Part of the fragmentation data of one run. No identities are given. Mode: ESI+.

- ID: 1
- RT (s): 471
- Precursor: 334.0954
mass/charge|I(rel)
105.0331|0.25
149.0356|0.04
149.0598|1.00
150.0600|0.11
215.0182|0.04
//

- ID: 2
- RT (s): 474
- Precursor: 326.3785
mass/charge|I(rel)
186.2208|0.20
326.3765|1.00
//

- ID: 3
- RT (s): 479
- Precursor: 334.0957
mass/charge|I(rel)
105.0327|0.27
106.0374|0.04
149.0602|1.00
150.0632|0.07
215.0233|0.11
//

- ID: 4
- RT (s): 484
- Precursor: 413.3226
mass/charge|I(rel)
105.0349|0.07
149.0594|0.11
310.3447|0.06
322.3456|0.05
378.4000|0.06
413.3242|1.00
//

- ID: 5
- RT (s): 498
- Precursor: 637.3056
mass/charge|I(rel)
147.1167|0.08
337.0229|0.26
393.0858|0.37
394.0896|0.06
525.1803|0.32
526.1823|0.08
581.2429|1.00
582.2460|0.32
583.2504|0.06
637.3058|0.36
//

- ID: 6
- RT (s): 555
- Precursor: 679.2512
mass/charge|I(rel)
243.0950|0.02
264.2700|0.01
282.2775|0.02
337.0449|0.01
337.1044|0.49
338.1093|0.11
365.0558|0.02
365.1357|1.00
366.1386|0.19
367.1393|0.03
//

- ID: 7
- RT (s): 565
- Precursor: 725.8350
mass/charge|I(rel)
117.0892|0.10
337.1049|0.12
380.2424|0.07
389.2589|0.07
467.3124|0.10
496.3336|0.09
525.3502|0.06
621.4347|0.07
680.4623|0.08
725.8370|1.00
//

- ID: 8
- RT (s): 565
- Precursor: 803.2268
mass/charge|I(rel)
175.1337|0.07
184.0735|0.23
409.2653|0.09
438.2942|0.09
447.2950|0.08
467.3051|0.10
496.3280|0.09
525.3463|0.08
737.5045|0.08
803.2249|1.00
//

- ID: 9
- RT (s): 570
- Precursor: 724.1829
mass/charge|I(rel)
337.1103|1.00
409.7686|0.50
438.2936|0.74
447.2947|0.64
467.3055|0.60
496.3275|0.69
505.3338|0.54
525.3503|0.95
621.4134|0.66
679.4645|0.57
//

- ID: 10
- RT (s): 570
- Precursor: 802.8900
mass/charge|I(rel)
117.0913|0.18
184.0738|0.20
409.2669|0.14
438.2900|0.16
467.3102|0.24
467.8082|0.17
679.4509|0.13
737.5008|0.14
795.5452|0.20
802.8900|1.00
//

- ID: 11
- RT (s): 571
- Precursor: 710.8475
mass/charge|I(rel)
99.0811|0.07
108.0859|0.19
115.0766|0.13
117.0916|0.11
175.1325|0.14
186.1285|0.07
337.1036|0.19
365.1356|1.00
366.1408|0.32
367.1425|0.12
//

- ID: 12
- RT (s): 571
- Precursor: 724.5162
mass/charge|I(rel)
108.0846|0.77
186.1239|0.69
337.1032|0.94
438.2857|1.00
447.2863|0.86
467.3120|0.71
496.3244|0.59
505.3395|0.72
525.3513|0.62
679.4637|0.66
//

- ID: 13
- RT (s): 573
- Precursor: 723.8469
mass/charge|I(rel)
117.0934|0.76
337.1048|0.56
380.2433|1.00
389.2514|0.44
409.2681|0.86
438.2853|0.80
467.3119|0.74
496.3290|0.95
525.3425|0.65
563.3768|0.73
//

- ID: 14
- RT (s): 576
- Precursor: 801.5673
mass/charge|I(rel)
117.0919|0.94
175.1322|0.92
184.0750|0.93
380.2506|0.67
409.2648|0.65
438.2843|1.00
467.3084|0.69
496.8368|0.55
505.3347|0.63
554.3692|0.55
//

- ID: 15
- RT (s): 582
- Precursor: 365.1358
mass/charge|I(rel)
243.0986|0.12
365.1368|1.00
//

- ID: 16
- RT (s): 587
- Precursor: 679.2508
mass/charge|I(rel)
243.0980|0.01
337.1049|0.48
337.3195|0.01
338.1075|0.12
339.1158|0.01
365.0161|0.01
365.1364|1.00
366.1395|0.24
367.1439|0.03
//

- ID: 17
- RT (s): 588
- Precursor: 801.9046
mass/charge|I(rel)
117.0918|0.79
233.1763|0.56
447.2918|0.59
467.3133|1.00
467.8123|0.59
496.3333|0.83
525.3531|0.98
525.8562|0.69
679.4655|0.63
795.5449|0.55
//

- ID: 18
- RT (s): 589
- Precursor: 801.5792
mass/charge|I(rel)
117.0908|0.94
175.1339|0.58
409.2692|0.52
438.2887|1.00
447.2924|0.55
467.8091|0.54
525.3509|0.49
563.3770|0.62
737.5067|0.79
795.5369|0.73
//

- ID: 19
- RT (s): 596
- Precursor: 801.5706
mass/charge|I(rel)
117.0914|0.83
186.1247|0.57
389.2495|0.50
438.2894|1.00
447.2940|0.56
467.3052|0.57
467.8132|0.49
496.3290|0.67
525.3542|0.69
641.9359|0.49
//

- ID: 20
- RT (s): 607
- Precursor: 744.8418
mass/charge|I(rel)
115.0778|0.09
117.0927|0.12
380.2433|0.09
438.7960|0.08
467.3079|0.12
496.3311|0.10
621.4244|0.09
679.4609|0.10
737.5041|0.14
744.8464|1.00
//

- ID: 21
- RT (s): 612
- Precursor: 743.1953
mass/charge|I(rel)
99.0815|0.80
117.0906|0.85
175.1330|1.00
447.2901|0.62
467.3129|0.99
496.3318|0.96
525.3525|0.81
621.4231|0.77
679.4570|0.63
737.4975|0.69
//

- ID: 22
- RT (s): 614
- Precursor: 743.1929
mass/charge|I(rel)
99.0818|0.69
117.0933|0.87
337.1016|0.73
438.2926|0.73
447.2909|1.00
467.3097|0.58
496.3324|0.85
525.3500|0.79
621.4282|0.91
737.4937|0.68
//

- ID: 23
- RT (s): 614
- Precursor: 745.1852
mass/charge|I(rel)
175.1340|0.13
337.1057|0.07
389.2493|0.10
438.2870|0.16
467.3047|0.09
496.3318|0.11
621.4201|0.07
679.4548|0.08
737.5047|0.09
745.1810|1.00
//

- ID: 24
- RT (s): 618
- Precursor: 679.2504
mass/charge|I(rel)
337.1051|0.51
338.1082|0.11
339.1084|0.01
365.0233|0.01
365.0614|0.02
365.1366|1.00
366.1390|0.24
367.1477|0.02
665.6316|0.01
//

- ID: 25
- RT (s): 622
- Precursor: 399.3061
mass/charge|I(rel)
115.9639|0.09
133.9734|0.15
399.3083|1.00
//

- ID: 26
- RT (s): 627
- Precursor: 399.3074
mass/charge|I(rel)
105.0346|0.05
115.9640|0.17
133.9725|0.13
379.3201|0.05
399.3071|1.00
//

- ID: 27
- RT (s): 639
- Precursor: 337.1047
mass/charge|I(rel)
135.1210|0.04
335.1811|0.14
337.1057|1.00
//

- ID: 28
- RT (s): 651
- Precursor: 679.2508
mass/charge|I(rel)
337.1035|0.38
338.1084|0.10
339.1086|0.02
365.0612|0.02
365.1358|1.00
366.1393|0.22
//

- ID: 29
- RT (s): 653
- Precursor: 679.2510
mass/charge|I(rel)
337.1040|0.35
338.1050|0.07
365.1345|1.00
366.1415|0.22
367.1456|0.02
//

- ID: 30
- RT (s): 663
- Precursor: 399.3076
mass/charge|I(rel)
115.9642|0.13
116.9739|0.04
131.9754|0.05
185.0136|0.04
397.4229|0.04
399.3075|1.00
//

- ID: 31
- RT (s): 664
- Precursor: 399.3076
mass/charge|I(rel)
115.9644|0.28
116.9717|0.10
118.9710|0.06
133.9773|0.07
399.3074|1.00
//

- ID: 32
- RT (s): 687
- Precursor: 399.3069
mass/charge|I(rel)
115.9636|0.10
117.9597|0.14
133.9741|0.09
399.3073|1.00
//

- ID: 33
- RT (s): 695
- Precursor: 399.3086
mass/charge|I(rel)
115.9642|0.20
116.9705|0.07
117.9606|0.09
133.9727|0.05
337.0999|0.05
399.3074|1.00
//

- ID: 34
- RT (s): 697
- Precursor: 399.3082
mass/charge|I(rel)
115.9646|0.19
116.9734|0.05
133.9746|0.14
327.9807|0.05
399.3081|1.00
//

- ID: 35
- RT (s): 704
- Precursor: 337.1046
mass/charge|I(rel)
335.1811|0.11
337.1028|1.00
//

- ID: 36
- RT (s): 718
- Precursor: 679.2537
mass/charge|I(rel)
337.1051|0.58
338.1077|0.06
365.1355|1.00
366.1387|0.18
381.2366|0.02
//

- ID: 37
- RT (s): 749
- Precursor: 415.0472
mass/charge|I(rel)
105.0345|0.48
149.0593|1.00
150.0617|0.07
150.9842|0.14
168.9923|0.07
195.0093|0.06
212.9843|0.13
239.0005|0.20
265.0158|0.07
283.0249|0.27
//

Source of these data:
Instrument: maXis
Method: C18 RP-UPLC maXis Impact positive mode
Run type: blank
Repository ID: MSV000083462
